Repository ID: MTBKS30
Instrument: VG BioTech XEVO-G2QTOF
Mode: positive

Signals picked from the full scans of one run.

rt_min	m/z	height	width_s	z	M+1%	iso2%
5.31	611.155	4.3e2	1	-	-	-
5.31	616.309	3.1e2	1	-	-	-
5.31	475.168	2.8e2	1	-	-	-
5.32	211.168	2.7e2	1	-	-	-
5.32	484.195	3.4e2	1	-	-	-
5.32	513.203	3.3e2	1	-	-	-
5.32	594.155	6.2e2	4	-	-	-
5.32	630.279	3.7e2	1	-	-	-
5.32	529.209	5.5e2	1	1	27	-
5.32	475.176	4.4e2	1	-	-	-
5.33	573.150	4.6e2	1	1	36	-
5.33	1217.306	4.2e2	2	-	-	-
5.33	155.106	3.6e2	1	-	-	-
5.33	1140.375	3.3e2	0	-	-	-
5.33	573.136	6.1e2	1	-	-	-
5.33	163.041	3.5e2	1	-	-	-
5.33	1119.355	5.1e2	2	1	54	34
5.33	1218.315	4.0e2	1	1	56	18
5.34	449.197	3.2e2	1	-	-	-
5.34	466.194	7.0e2	3	1	35	-
5.34	1139.385	5.2e2	1	-	-	-
5.34	747.131	5.2e2	2	-	-	-
5.34	1217.324	5.0e2	1	-	-	-
5.34	630.276	6.9e2	1	-	-	-
5.34	747.147	4.1e2	4	-	-	-
5.35	1139.365	7.0e2	1	-	-	-
5.35	484.206	5.6e2	2	1	21	-
5.35	513.203	4.2e2	1	-	-	-
5.35	650.186	4.5e2	1	-	-	-
5.35	737.350	3.7e2	1	-	-	-
5.35	453.266	4.0e2	3	-	-	-
5.36	737.331	4.0e2	1	-	-	-
5.36	509.189	5.0e2	1	-	-	-
5.36	466.187	3.8e2	1	-	-	-
5.36	363.107	3.4e2	1	-	-	-
5.36	749.119	3.2e2	2	-	-	-
5.37	553.256	3.5e2	1	-	-	-
5.37	130.968	3.4e2	0	-	-	-
5.37	495.184	2.9e2	1	-	-	-
5.37	650.204	3.2e2	2	-	-	-
5.37	553.242	6.7e2	3	-	-	-
5.37	583.227	3.2e2	1	-	-	-
5.38	130.007	2.7e2	3	-	-	-
5.39	610.180	5.6e2	1	-	-	-
5.39	169.085	3.8e2	3	-	-	-
5.39	610.168	5.2e2	1	-	-	-
5.40	442.265	5.9e2	1	-	-	-
5.40	494.186	3.1e2	1	-	-	-
5.40	463.187	2.7e2	2	-	-	-
5.40	130.967	3.4e2	4	-	-	-
5.40	158.002	6.5e2	8	-	-	-
5.41	442.257	2.8e2	1	-	-	-
5.41	493.174	3.3e2	2	-	-	-
5.42	567.199	3.2e2	1	-	-	-
5.42	592.161	5.0e2	1	1	28	-
5.43	579.201	3.8e2	2	-	-	-
5.43	579.184	4.3e2	2	-	-	-
5.43	510.190	2.9e2	0	-	-	-
5.44	112.017	4.6e2	4	-	-	-
5.44	567.221	5.4e2	1	-	-	-
5.44	579.176	3.3e2	1	-	-	-
5.44	158.967	3.2e2	1	-	-	-
5.45	110.020	5.6e2	1	-	-	-
5.45	169.977	2.7e2	4	-	-	-
5.45	112.017	5.1e2	3	-	-	-
5.46	511.185	3.0e2	2	-	-	-
5.46	130.008	4.0e2	4	-	-	-
5.47	169.089	5.3e2	1	-	-	-
5.48	112.020	3.2e2	2	-	-	-
5.48	128.950	2.9e2	1	-	-	-
5.48	609.163	2.9e2	1	-	-	-
5.49	110.022	2.9e2	1	-	-	-
5.49	511.184	3.9e2	1	1	41	-
5.49	639.198	2.8e2	1	-	-	-
5.49	503.209	2.9e2	1	-	-	-
5.50	611.179	3.2e2	1	-	-	-
5.50	510.193	6.5e2	1	-	-	-
5.51	593.170	7.3e2	2	-	-	-
5.51	628.164	3.7e2	2	-	-	-
5.51	1249.335	5.7e2	1	-	-	-
5.51	1152.322	4.1e2	1	1	52	-
5.51	567.225	2.9e2	2	-	-	-
5.51	594.179	2.8e2	1	-	-	-
5.52	1250.298	5.8e2	1	1	35	-
5.52	1170.364	5.4e2	2	-	-	-
5.52	667.178	3.7e2	1	-	-	-
5.52	530.203	3.0e2	1	-	-	-
5.52	500.202	2.8e2	1	-	-	-
5.53	1153.376	5.3e2	1	-	-	-
5.53	503.210	3.5e2	2	-	-	-
5.53	568.223	6.9e2	2	-	-	-
5.53	763.131	6.2e2	3	1	53	-
5.53	511.198	4.9e2	2	-	-	-
5.53	1251.316	4.4e2	1	1	53	-
5.53	567.214	3.8e2	1	-	-	-
5.53	1251.331	4.0e2	2	-	-	-
5.53	1171.365	3.4e2	1	-	-	-
5.53	586.236	2.9e2	2	-	-	-
5.54	1154.347	3.1e2	2	-	-	-
5.54	499.188	6.2e2	1	-	-	-
5.54	1071.391	3.7e2	3	-	-	-
5.54	566.200	2.9e2	1	-	-	-
5.54	1153.352	7.6e2	2	-	-	-
5.54	566.221	5.6e2	2	-	-	-
5.55	1170.389	3.1e2	2	-	-	-
5.55	1171.346	3.1e2	3	-	-	-
5.55	586.229	2.8e2	1	-	-	-
5.55	568.227	6.5e2	2	-	-	-
5.55	628.159	3.8e2	2	-	-	-
5.55	765.138	3.4e2	2	-	-	-
5.55	530.197	2.8e2	2	-	-	-
5.55	607.154	7.4e2	2	-	-	-
5.55	1053.366	5.0e2	2	-	-	-
5.55	153.127	2.8e2	3	-	-	-
5.55	1251.289	4.4e2	1	-	-	-
5.55	586.219	3.4e2	1	-	-	-
5.56	499.196	6.7e2	5	-	-	-
5.56	1170.344	6.1e2	1	-	-	-
5.56	761.121	2.8e2	1	-	-	-
5.56	667.200	3.3e2	1	-	-	-
5.56	110.020	3.0e2	1	-	-	-
5.57	667.185	3.9e2	2	-	-	-
5.57	566.224	2.9e2	1	-	-	-
5.58	761.134	3.8e2	2	-	-	-
5.58	763.135	5.2e2	3	1	42	-
5.58	158.002	3.1e2	1	-	-	-
5.58	667.205	2.8e2	1	-	-	-
5.58	667.173	3.7e2	0	-	-	-
5.58	1170.340	3.1e2	1	-	-	-
5.59	608.149	4.7e2	1	-	-	-
5.59	1170.354	4.1e2	0	-	-	-
5.59	761.119	3.5e2	1	-	-	-
5.59	763.148	2.8e2	1	1	37	-
5.59	1151.320	5.2e2	1	-	-	-
5.59	765.117	3.2e2	1	-	-	-
5.59	583.232	2.8e2	1	-	-	-
5.59	511.196	3.4e2	2	1	43	-
5.59	510.193	4.6e2	2	-	-	-
5.59	169.089	3.2e2	1	-	-	-
5.60	608.168	4.4e2	1	1	43	-
5.60	139.111	3.0e2	2	-	-	-
5.60	511.208	2.8e2	2	-	-	-
5.61	579.184	3.0e2	1	-	-	-
5.61	765.137	2.9e2	1	-	-	-
5.61	169.085	5.0e2	3	-	-	-
5.61	547.211	3.0e2	1	-	-	-
5.61	609.157	3.0e2	3	-	-	-
5.62	627.174	3.5e2	0	-	-	-
5.62	565.214	5.0e2	1	-	-	-
5.62	608.150	4.9e2	2	-	-	-
5.62	465.194	3.6e2	2	-	-	-
5.62	153.127	3.4e2	1	-	-	-
5.62	171.143	3.3e2	1	-	-	-
5.62	529.186	2.7e2	1	-	-	-
5.63	158.963	6.8e2	1	-	-	-
5.63	110.020	3.8e2	5	-	-	-
5.64	674.231	6.6e2	2	1	42	-
5.64	186.953	3.7e2	1	-	-	-
5.64	545.199	5.0e2	1	-	-	-
5.64	626.173	3.1e2	1	-	-	-
5.66	625.150	6.3e2	1	-	-	-
5.67	607.147	3.8e2	2	-	-	-
5.67	607.162	2.9e2	1	-	-	-
5.67	1290.170	2.8e2	3	-	-	-
5.69	528.192	5.9e2	1	-	-	-
5.69	459.164	3.2e2	1	-	-	-
5.69	154.992	2.9e2	1	-	-	-
5.69	481.188	3.2e2	2	-	-	-
5.69	186.954	2.9e2	2	-	-	-
5.69	139.112	3.9e2	1	-	-	-
5.70	130.005	3.5e2	1	-	-	-
5.70	545.218	3.8e2	1	-	-	-
5.70	637.319	2.8e2	1	-	-	-
5.71	607.154	3.3e2	1	-	-	-
5.71	565.151	6.0e2	3	1	21	-
5.71	637.331	3.5e2	1	-	-	-
5.71	130.963	3.0e2	1	-	-	-
5.71	549.206	3.9e2	1	-	-	-
5.71	130.009	3.4e2	4	-	-	-
5.71	463.174	3.2e2	1	-	-	-
5.71	544.217	6.2e2	2	-	-	-
5.71	112.018	5.5e2	12	-	-	-
5.71	130.966	4.0e2	2	-	-	-
5.72	169.977	3.0e2	7	-	-	-
5.72	636.335	6.1e2	3	-	-	-
5.72	544.230	3.0e2	2	-	-	-
5.72	549.215	5.5e2	3	1	49	-
5.72	463.182	2.7e2	2	-	-	-
5.74	493.196	4.6e2	2	-	-	-
5.75	606.229	3.5e2	1	-	-	-
5.76	504.203	5.2e2	3	-	-	-
5.76	606.244	4.8e2	3	-	-	-
5.76	153.125	2.9e2	1	-	-	-
5.76	504.215	5.7e2	3	-	-	-
5.77	158.003	7.6e2	10	-	-	-
5.77	186.957	2.9e2	5	-	-	-
5.77	130.964	2.9e2	1	-	-	-
5.77	504.225	4.2e2	1	-	-	-
5.77	432.226	2.8e2	1	-	-	-
5.78	432.221	4.1e2	1	-	-	-
5.78	385.220	2.8e2	1	-	-	-
5.79	110.020	3.8e2	3	-	-	-
5.80	432.227	6.1e2	1	-	-	-
5.80	548.202	3.3e2	1	-	-	-
5.80	598.197	7.5e2	1	-	-	-
5.80	450.237	5.3e2	1	-	-	-
5.81	421.233	2.9e2	2	-	-	-
5.81	421.243	3.1e2	3	-	-	-
5.82	531.210	3.6e2	1	-	-	-
5.82	169.979	3.0e2	3	-	-	-
5.82	449.225	7.5e2	2	-	-	-
5.82	130.966	3.7e2	4	-	-	-
5.82	130.008	3.4e2	1	-	-	-
5.83	503.222	3.2e2	1	-	-	-
5.83	432.225	2.8e2	1	-	-	-
5.83	598.189	2.8e2	1	-	-	-
5.83	547.211	5.0e2	1	-	-	-
5.84	484.197	6.1e2	0	1	28	-
5.85	597.192	4.7e2	1	-	-	-
5.86	485.206	6.9e2	1	1	18	-
5.86	747.158	4.4e2	1	-	-	-
5.86	745.133	4.3e2	1	1	31	-
5.86	1021.400	2.9e2	1	-	-	-
5.86	612.260	6.5e2	1	1	46	-
5.86	612.268	6.2e2	3	-	-	-
5.86	749.134	5.4e2	1	1	25	-
5.86	1121.373	3.0e2	1	-	-	-
5.87	459.158	3.2e2	1	-	-	-
5.87	503.208	4.6e2	1	-	-	-
5.87	459.175	4.0e2	1	-	-	-
5.87	493.191	3.0e2	2	-	-	-
5.87	1022.374	2.9e2	1	-	-	-
5.88	1022.395	7.6e2	1	-	-	-
5.88	1040.378	3.1e2	2	-	-	-
5.88	748.142	2.7e2	2	-	-	-
5.89	1217.353	6.5e2	1	-	-	-
5.89	1040.389	4.4e2	1	-	-	-
5.89	652.195	2.9e2	1	-	-	-
5.89	1218.334	5.9e2	1	1	63	25
5.89	509.184	4.2e2	2	1	42	-
5.89	1121.341	5.3e2	2	-	-	-
5.89	1122.372	2.9e2	2	-	-	-
5.89	459.167	6.6e2	1	-	-	-
5.90	1141.372	3.0e2	3	-	-	-
5.90	513.207	4.4e2	2	-	-	-
5.90	1021.365	4.1e2	1	-	-	-
5.90	721.106	2.9e2	1	-	-	-
5.90	651.197	7.5e2	4	-	-	-
5.90	459.159	4.1e2	1	-	-	-
5.90	748.127	3.2e2	0	-	-	-
5.91	493.192	3.9e2	1	1	39	-
5.91	1121.364	7.2e2	2	1	25	-
5.91	749.135	5.1e2	4	-	-	-
5.91	509.174	3.5e2	1	1	39	-
5.91	513.198	3.2e2	1	-	-	-
5.91	567.223	2.9e2	1	-	-	-
5.91	747.137	7.6e2	1	-	-	-
5.91	1217.292	3.1e2	1	-	-	-
5.92	1021.389	6.6e2	1	1	71	-
5.92	1039.409	5.8e2	1	-	-	-
5.92	530.200	4.4e2	1	-	-	-
5.92	111.021	3.8e2	1	-	-	-
5.92	509.189	3.8e2	1	-	-	-
5.92	609.108	4.9e2	1	-	-	-
5.92	459.169	4.9e2	3	-	-	-
5.93	1218.349	2.8e2	1	1	63	-
5.93	1039.381	2.9e2	1	-	-	-
5.93	748.137	2.7e2	2	-	-	-
5.93	612.163	7.5e2	1	1	22	-
5.93	153.127	3.2e2	1	-	-	-
5.93	567.218	2.9e2	1	-	-	-
5.93	1140.356	3.2e2	1	-	-	-
5.94	513.215	3.8e2	1	-	-	-
5.94	169.086	2.8e2	2	-	-	-
5.94	651.197	4.5e2	1	-	-	-
5.94	509.182	3.2e2	2	-	-	-
5.94	318.679	3.2e2	1	-	-	-
5.95	643.388	3.9e2	1	-	-	-
5.95	1119.338	4.1e2	0	-	-	-
5.96	777.366	2.7e2	1	-	-	-
5.96	269.641	4.0e2	1	-	-	-
5.96	232.671	3.1e2	1	-	-	-
5.96	612.173	3.4e2	1	-	-	-
5.96	747.120	3.1e2	1	-	-	-
5.96	163.038	4.2e2	1	-	-	-
5.96	389.194	2.9e2	1	-	-	-
5.97	318.683	5.0e2	1	-	-	-
5.97	563.202	5.3e2	1	-	-	-
5.97	319.184	3.4e2	1	-	-	-
5.97	269.641	3.0e2	0	-	-	-
5.97	90.506	2.9e2	0	-	-	-
5.98	600.312	2.9e2	1	-	-	-
5.98	130.968	3.4e2	1	-	-	-
5.98	130.007	3.1e2	2	-	-	-
5.98	110.020	4.0e2	1	-	-	-
5.98	128.951	2.8e2	2	-	-	-
5.99	600.294	5.7e2	2	-	-	-
5.99	130.010	3.2e2	1	-	-	-
5.99	564.195	5.0e2	2	-	-	-
5.99	269.638	2.9e2	1	-	-	-
6.00	318.673	3.0e2	3	-	-	-
6.00	565.154	2.9e2	0	-	-	-
6.01	611.169	4.2e2	1	-	-	-
6.01	318.679	5.4e2	3	-	-	-
6.01	169.975	2.9e2	1	-	-	-
6.01	143.038	2.7e2	1	-	-	-
6.01	572.248	6.3e2	1	1	38	-
6.01	128.949	2.9e2	2	-	-	-
6.02	130.007	4.1e2	2	-	-	-
6.03	303.569	3.2e2	1	-	-	-
6.03	572.259	6.8e2	1	-	-	-
6.04	572.241	7.6e2	1	-	-	-
6.04	570.237	2.9e2	1	-	-	-
6.04	302.563	3.7e2	1	-	-	-
6.04	1070.392	2.8e2	1	1	66	-
6.04	566.146	4.2e2	1	-	-	-
6.04	511.201	6.3e2	1	-	-	-
6.04	110.021	3.1e2	1	-	-	-
6.04	526.208	2.8e2	1	-	-	-
6.05	169.976	3.7e2	3	-	-	-
6.05	303.569	4.2e2	2	-	-	-
6.05	186.957	3.7e2	1	-	-	-
6.05	610.174	3.6e2	3	-	-	-
6.06	211.132	5.0e2	2	-	-	-
6.06	572.258	4.2e2	1	-	-	-
6.06	193.121	3.6e2	2	-	-	-
6.06	572.238	3.3e2	1	-	-	-
6.06	570.227	3.0e2	1	-	-	-
6.06	566.148	2.8e2	1	-	-	-
6.07	184.985	2.9e2	1	-	-	-
6.08	544.234	5.8e2	1	-	-	-
6.08	389.190	2.8e2	1	-	-	-
6.08	572.243	3.3e2	1	-	-	-
6.08	492.175	2.9e2	0	1	40	-
6.09	90.505	2.9e2	1	-	-	-
6.09	111.520	2.8e2	1	-	-	-
6.09	510.179	4.0e2	1	-	-	-
6.09	609.176	4.8e2	1	-	-	-
6.09	510.186	4.2e2	1	-	-	-
6.10	163.040	2.9e2	1	-	-	-
6.10	130.966	4.1e2	3	-	-	-
6.10	609.165	3.1e2	1	-	-	-
6.12	139.988	2.8e2	3	-	-	-
6.12	184.988	2.9e2	1	-	-	-
6.13	130.008	3.7e2	1	-	-	-
6.14	609.163	3.8e2	1	-	-	-
6.15	169.975	3.0e2	1	-	-	-
6.15	532.253	2.8e2	0	-	-	-
6.16	128.949	2.8e2	1	-	-	-
6.16	130.966	2.9e2	2	-	-	-
6.16	532.259	3.4e2	1	-	-	-
6.16	128.951	3.2e2	1	-	-	-
6.17	497.214	3.2e2	2	-	-	-
6.17	497.221	3.9e2	2	-	-	-
6.17	110.020	4.5e2	6	-	-	-
6.18	532.251	3.7e2	1	-	-	-
6.18	111.521	3.0e2	0	-	-	-
6.18	226.178	3.6e2	1	-	-	-
6.19	169.975	3.6e2	1	-	-	-
6.20	158.002	7.0e2	2	-	-	-
6.20	512.200	3.8e2	1	-	-	-
6.21	226.181	3.8e2	2	-	-	-
6.22	546.233	2.9e2	1	-	-	-
6.26	186.956	2.8e2	2	-	-	-
6.27	153.128	3.4e2	4	-	-	-
6.28	675.228	3.6e2	2	-	-	-
6.28	111.521	2.8e2	1	-	-	-
6.29	128.951	2.8e2	2	-	-	-
6.29	709.361	3.5e2	2	-	-	-
6.29	169.977	3.3e2	2	-	-	-
6.30	184.985	3.1e2	2	-	-	-
6.30	139.988	2.8e2	1	-	-	-
6.30	424.295	2.9e2	1	-	-	-
6.31	169.981	2.9e2	2	-	-	-
6.32	545.217	3.6e2	1	-	-	-
6.32	423.289	6.3e2	2	-	-	-
6.32	565.142	5.4e2	1	-	-	-
6.32	130.007	3.9e2	1	-	-	-
6.32	90.507	2.9e2	1	-	-	-
6.33	169.977	3.8e2	3	-	-	-
6.33	709.372	3.2e2	1	-	-	-
6.33	708.384	4.0e2	1	-	-	-
6.33	526.206	2.9e2	1	-	-	-
6.34	511.188	3.8e2	2	-	-	-
6.34	128.952	2.9e2	1	-	-	-
6.34	1070.397	3.3e2	1	-	-	-
6.34	303.572	3.0e2	1	-	-	-
6.34	511.196	3.8e2	1	-	-	-
6.35	572.267	2.9e2	1	-	-	-
6.35	157.999	3.5e2	1	-	-	-
6.35	526.201	2.9e2	1	-	-	-
6.36	545.221	4.0e2	1	-	-	-
6.37	130.967	3.4e2	1	-	-	-
6.38	545.227	3.1e2	1	-	-	-
6.39	90.506	2.7e2	2	-	-	-
6.39	153.129	2.9e2	3	-	-	-
6.40	509.184	6.3e2	1	-	-	-
6.40	158.003	6.5e2	2	-	-	-
6.40	169.975	3.5e2	1	-	-	-
6.41	139.988	3.5e2	0	-	-	-
